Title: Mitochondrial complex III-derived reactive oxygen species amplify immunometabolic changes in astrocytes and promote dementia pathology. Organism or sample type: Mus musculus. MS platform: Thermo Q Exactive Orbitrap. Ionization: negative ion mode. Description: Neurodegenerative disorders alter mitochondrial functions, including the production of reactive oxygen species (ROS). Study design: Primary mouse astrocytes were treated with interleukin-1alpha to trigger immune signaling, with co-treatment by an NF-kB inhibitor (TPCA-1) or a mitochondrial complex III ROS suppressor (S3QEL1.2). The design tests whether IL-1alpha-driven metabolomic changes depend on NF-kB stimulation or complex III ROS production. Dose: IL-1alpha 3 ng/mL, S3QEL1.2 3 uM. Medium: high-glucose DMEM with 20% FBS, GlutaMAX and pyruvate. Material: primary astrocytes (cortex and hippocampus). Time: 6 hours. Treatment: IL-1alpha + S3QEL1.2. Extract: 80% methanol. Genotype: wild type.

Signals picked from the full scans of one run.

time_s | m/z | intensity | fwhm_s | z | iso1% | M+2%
441 | 140.010 | 3.0e4 | 33 | - | - | -
441 | 135.945 | 3.0e4 | 23 | - | - | -
441 | 252.145 | 2.8e4 | 9 | - | - | -
443 | 436.104 | 1.5e5 | 35 | 1 | 29 | -
443 | 215.065 | 1.2e5 | 22 | - | - | -
443 | 149.045 | 6.2e4 | 23 | - | - | -
443 | 138.987 | 5.4e4 | 277 | - | - | -
443 | 147.047 | 3.7e4 | 6 | - | - | -
443 | 370.075 | 3.5e4 | 16 | - | - | -
444 | 518.107 | 8.0e4 | 23 | - | - | -
444 | 414.110 | 7.0e4 | 34 | 1 | 40 | -
444 | 496.113 | 5.9e4 | 25 | - | - | -
444 | 260.975 | 4.2e4 | 21 | - | - | -
444 | 176.038 | 3.1e4 | 12 | - | - | -
444 | 189.077 | 2.9e4 | 13 | - | - | -
445 | 117.019 | 4.5e5 | 39 | - | - | -
445 | 223.020 | 2.0e5 | 110 | - | - | -
445 | 305.023 | 9.2e4 | 47 | - | - | -
445 | 148.007 | 8.2e4 | 15 | - | - | -
445 | 209.066 | 3.5e4 | 18 | - | - | -
445 | 141.023 | 3.5e4 | 30 | - | - | -
445 | 578.115 | 3.2e4 | 30 | - | - | -
445 | 168.836 | 3.0e4 | 17 | - | - | -
446 | 169.062 | 1.4e5 | 15 | - | - | -
448 | 112.040 | 1.4e5 | 98 | - | - | -
448 | 147.047 | 5.6e4 | 14 | - | - | -
449 | 176.981 | 1.4e5 | 122 | - | - | -
449 | 131.093 | 7.2e4 | 10 | - | - | -
449 | 263.012 | 6.5e4 | 42 | - | - | -
449 | 178.978 | 6.0e4 | 57 | - | - | -
449 | 162.042 | 5.6e4 | 16 | - | - | -
449 | 225.024 | 5.6e4 | 14 | - | - | -
449 | 282.957 | 3.2e4 | 18 | - | - | -
450 | 190.072 | 2.7e5 | 15 | 1 | 8 | -
450 | 447.034 | 7.7e4 | 18 | 1 | 28 | -
450 | 201.035 | 3.4e4 | 23 | - | - | -
450 | 381.005 | 3.2e4 | 18 | - | - | -
450 | 387.026 | 3.1e4 | 20 | - | - | -
450 | 204.970 | 3.0e4 | 40 | - | - | -
451 | 342.966 | 3.2e4 | 14 | - | - | -
451 | 141.012 | 2.9e4 | 21 | - | - | -
453 | 148.044 | 4.2e5 | 4 | - | - | -
453 | 299.002 | 3.4e4 | 24 | - | - | -
453 | 340.987 | 3.3e4 | 24 | - | - | -
454 | 172.061 | 4.3e4 | 29 | - | - | -
454 | 345.034 | 3.7e4 | 20 | - | - | -
455 | 263.053 | 4.3e4 | 10 | - | - | -
455 | 201.015 | 3.2e4 | 18 | - | - | -
455 | 203.071 | 3.1e4 | 11 | - | - | -
456 | 326.124 | 2.6e5 | 13 | 1 | 20 | -
456 | 221.024 | 3.5e4 | 35 | - | - | -
458 | 101.024 | 4.6e5 | 52 | - | - | -
458 | 427.097 | 1.2e5 | 19 | 1 | 30 | -
458 | 307.067 | 7.0e4 | 16 | - | - | -
458 | 347.091 | 3.3e4 | 16 | - | - | -
459 | 225.064 | 6.9e4 | 18 | - | - | -
459 | 509.100 | 5.8e4 | 18 | - | - | -
459 | 192.070 | 5.3e4 | 11 | - | - | -
460 | 216.087 | 4.1e5 | 14 | 1 | 10 | -
460 | 134.047 | 3.7e5 | 40 | - | - | -
460 | 283.078 | 1.8e5 | 16 | - | - | -
460 | 196.028 | 1.5e5 | 11 | - | - | -
460 | 256.059 | 1.5e5 | 19 | - | - | -
460 | 144.030 | 1.2e5 | 52 | - | - | -
460 | 288.060 | 6.0e4 | 15 | - | - | -
460 | 148.036 | 4.2e4 | 6 | - | - | -
460 | 489.162 | 3.5e4 | 14 | - | - | -
460 | 263.038 | 3.4e4 | 13 | - | - | -
460 | 389.091 | 3.0e4 | 8 | - | - | -
461 | 122.025 | 4.1e5 | 19 | - | - | -
461 | 345.094 | 2.4e5 | 19 | 1 | 25 | -
461 | 367.088 | 1.2e5 | 16 | 1 | 17 | -
461 | 429.154 | 1.1e5 | 13 | 1 | 21 | -
461 | 261.041 | 1.1e5 | 15 | - | - | -
461 | 285.093 | 8.6e4 | 13 | - | - | -
461 | 323.041 | 7.9e4 | 15 | - | - | -
461 | 301.059 | 6.4e4 | 18 | - | - | -
461 | 178.018 | 6.1e4 | 14 | - | - | -
461 | 204.080 | 5.6e4 | 15 | - | - | -
461 | 279.083 | 3.7e4 | 11 | - | - | -
461 | 511.157 | 3.4e4 | 11 | - | - | -
461 | 235.953 | 3.4e4 | 19 | - | - | -
461 | 407.172 | 3.2e4 | 11 | - | - | -
461 | 260.072 | 3.0e4 | 13 | - | - | -
463 | 242.078 | 1.7e5 | 15 | 1 | 13 | -
463 | 258.074 | 8.6e4 | 14 | - | - | -
463 | 148.049 | 7.4e4 | 11 | - | - | -
463 | 116.050 | 7.3e4 | 15 | - | - | -
463 | 147.066 | 7.1e4 | 20 | - | - | -
463 | 258.056 | 4.9e4 | 18 | - | - | -
463 | 514.069 | 3.2e4 | 19 | - | - | -
464 | 223.082 | 1.2e5 | 15 | - | - | -
464 | 434.124 | 9.7e4 | 11 | 1 | 34 | -
464 | 374.115 | 7.6e4 | 11 | - | - | -
464 | 202.120 | 5.4e4 | 16 | - | - | -
464 | 374.055 | 4.1e4 | 13 | - | - | -
464 | 163.061 | 3.7e4 | 21 | - | - | -
464 | 246.020 | 3.1e4 | 11 | - | - | -
464 | 232.026 | 3.1e4 | 11 | - | - | -
465 | 372.058 | 2.3e5 | 16 | - | - | -
465 | 233.021 | 2.2e5 | 16 | - | - | -
465 | 319.076 | 2.0e5 | 13 | 1 | 9 | -
465 | 150.023 | 1.2e5 | 11 | - | - | -
465 | 100.040 | 1.2e5 | 18 | - | - | -
465 | 222.098 | 1.1e5 | 16 | - | - | -
465 | 188.036 | 1.1e5 | 14 | - | - | -
465 | 149.043 | 8.5e4 | 11 | - | - | -
465 | 379.085 | 5.6e4 | 11 | - | - | -
465 | 312.050 | 5.5e4 | 14 | - | - | -
465 | 516.126 | 5.2e4 | 15 | 1 | 39 | -
465 | 199.072 | 5.1e4 | 14 | - | - | -
465 | 220.082 | 3.8e4 | 34 | - | - | -
466 | 292.140 | 2.4e5 | 15 | 1 | 17 | -
466 | 206.002 | 1.4e5 | 19 | - | - | -
466 | 454.061 | 8.4e4 | 20 | 1 | 32 | -
466 | 292.052 | 8.4e4 | 14 | - | - | -
466 | 172.098 | 5.4e4 | 29 | - | - | -
466 | 207.999 | 4.9e4 | 21 | - | - | -
466 | 149.041 | 4.5e4 | 13 | - | - | -
466 | 432.066 | 4.0e4 | 18 | - | - | -
466 | 210.931 | 3.4e4 | 18 | - | - | -
466 | 268.002 | 3.3e4 | 10 | - | - | -
466 | 266.011 | 3.1e4 | 14 | - | - | -
466 | 355.136 | 2.9e4 | 9 | - | - | -
468 | 156.912 | 1.0e5 | 12 | - | - | -
468 | 164.035 | 6.9e4 | 23 | - | - | -
468 | 536.064 | 3.7e4 | 15 | - | - | -
468 | 350.109 | 3.2e4 | 10 | - | - | -
468 | 148.052 | 3.1e4 | 13 | - | - | -
469 | 263.023 | 6.1e4 | 15 | - | - | -
470 | 172.958 | 2.4e5 | 35 | - | - | -
470 | 215.033 | 1.0e5 | 14 | - | - | -
470 | 208.934 | 9.8e4 | 18 | - | - | -
470 | 219.068 | 9.3e4 | 5 | - | - | -
470 | 306.058 | 7.2e4 | 11 | - | - | -
470 | 112.052 | 6.1e4 | 6 | - | - | -
470 | 217.029 | 5.4e4 | 5 | - | - | -
470 | 201.016 | 3.1e4 | 24 | - | - | -
471 | 127.015 | 4.1e5 | 85 | - | - | -
471 | 89.001 | 7.7e4 | 10 | - | - | -
471 | 89.045 | 5.9e4 | 5 | - | - | -
471 | 152.046 | 4.0e4 | 51 | - | - | -
471 | 133.041 | 3.1e4 | 137 | - | - | -
473 | 270.975 | 1.1e5 | 20 | - | - | -
473 | 277.073 | 6.3e4 | 9 | - | - | -
473 | 172.015 | 4.1e4 | 16 | - | - | -
473 | 199.037 | 4.1e4 | 15 | - | - | -
473 | 325.065 | 4.0e4 | 11 | - | - | -
473 | 133.052 | 3.3e4 | 14 | - | - | -
474 | 158.061 | 5.3e4 | 17 | - | - | -
474 | 320.065 | 4.4e4 | 11 | - | - | -
474 | 216.013 | 4.0e4 | 26 | - | - | -
474 | 282.957 | 3.6e4 | 15 | - | - | -
475 | 314.041 | 4.9e4 | 19 | - | - | -
475 | 260.057 | 3.1e4 | 12 | - | - | -
476 | 125.001 | 1.0e5 | 5 | - | - | -
476 | 192.998 | 8.8e4 | 19 | - | - | -
476 | 283.068 | 7.7e4 | 17 | - | - | -
476 | 313.026 | 5.1e4 | 10 | - | - | -
476 | 289.985 | 3.8e4 | 10 | - | - | -
476 | 463.008 | 3.2e4 | 14 | - | - | -
476 | 268.992 | 3.1e4 | 15 | - | - | -
478 | 75.009 | 4.4e5 | 64 | - | - | -
478 | 288.986 | 2.2e5 | 20 | - | - | -
478 | 211.008 | 5.1e4 | 14 | - | - | -
479 | 221.012 | 2.7e5 | 14 | - | - | -
479 | 92.975 | 2.4e5 | 176 | - | - | -
479 | 94.972 | 1.0e5 | 217 | - | - | -
479 | 340.987 | 5.4e4 | 14 | - | - | -
479 | 176.035 | 4.5e4 | 63 | - | - | -
480 | 171.015 | 3.5e5 | 21 | - | - | -
480 | 291.057 | 2.7e5 | 11 | 1 | 10 | 14
480 | 217.012 | 7.5e4 | 10 | - | - | -
480 | 366.033 | 6.2e4 | 20 | - | - | -
480 | 208.983 | 5.3e4 | 12 | - | - | -
480 | 925.706 | 5.2e4 | 15 | - | - | -
480 | 360.071 | 5.0e4 | 9 | - | - | -
480 | 211.020 | 5.0e4 | 15 | - | - | -
480 | 403.057 | 3.3e4 | 6 | - | - | -
480 | 135.027 | 3.1e4 | 11 | - | - | -
481 | 115.021 | 4.1e5 | 19 | - | - | -
481 | 179.056 | 3.6e5 | 11 | - | - | -
481 | 129.017 | 2.3e5 | 20 | - | - | -
481 | 114.024 | 9.7e4 | 21 | - | - | -
481 | 174.002 | 7.7e4 | 16 | - | - | -
481 | 287.989 | 7.6e4 | 19 | - | - | -
481 | 133.031 | 7.2e4 | 19 | - | - | -
481 | 373.060 | 6.6e4 | 15 | - | - | -
481 | 381.005 | 5.8e4 | 6 | - | - | -
481 | 293.033 | 5.4e4 | 7 | - | - | -
481 | 283.040 | 3.9e4 | 11 | - | - | -
483 | 89.046 | 4.4e5 | 9 | - | - | -
483 | 122.025 | 4.2e5 | 7 | - | - | -
483 | 89.029 | 3.8e5 | 10 | - | - | -
483 | 313.039 | 2.8e5 | 21 | - | - | -
483 | 343.049 | 1.3e5 | 15 | - | - | -
483 | 162.023 | 1.3e5 | 15 | 1 | 14 | -
483 | 425.040 | 9.6e4 | 20 | 1 | 38 | -
483 | 507.042 | 6.4e4 | 7 | 1 | 29 | -
483 | 126.998 | 6.1e4 | 12 | - | - | -
